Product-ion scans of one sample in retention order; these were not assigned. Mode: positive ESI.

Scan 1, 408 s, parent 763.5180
Strong: 763.5172
Weak: 739.2668,721.2597,722.2569,740.2654,124.0881

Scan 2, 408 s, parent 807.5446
Strong: 807.5457
Weak: 659.2804,729.2001,731.1843,747.2143

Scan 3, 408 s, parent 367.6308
Strong: 147.1158,260.9955,149.1324,109.1017,161.1307,119.0853,232.0372,135.1201

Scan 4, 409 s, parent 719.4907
Strong: 719.4916

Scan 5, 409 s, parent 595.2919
Strong: 595.2916,593.2740
Weak: 535.2706,142.9387,536.2734,533.2545,310.3118,534.2523,462.2329,463.2516

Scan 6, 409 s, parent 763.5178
Strong: 763.5170
Weak: 760.9874,148.0068,760.4823,370.3559,761.5367,369.3593,222.8791,465.2732

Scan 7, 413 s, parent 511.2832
Strong: 142.9386
Weak: 275.1103,95.0861,144.9342,283.2657,155.0102,337.2630,257.2588

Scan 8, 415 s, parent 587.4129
Strong: 587.4131
Weak: 558.0138,559.0156,475.9904,331.2186,455.9866,393.9746,401.2982,541.2815,585.3623

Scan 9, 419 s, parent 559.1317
Strong: 559.1312
Weak: 357.0713,225.0623,227.0429,208.0267,355.0742,184.8909,357.1509

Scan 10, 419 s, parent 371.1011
Strong: 368.4265,369.4286,266.9998
Weak: 285.0151,161.1354,281.0524,147.1152,135.1175,299.0737,268.0026

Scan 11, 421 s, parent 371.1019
Strong: 368.4260,369.4290
Weak: 147.1153,285.0165,161.1305,121.1045,123.1158,267.0086,135.1173,255.1163

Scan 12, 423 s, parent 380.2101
Strong: 185.0108,170.9955,189.0062,174.9915,199.0009,167.0365,181.0531,184.9859,199.0263,187.0049
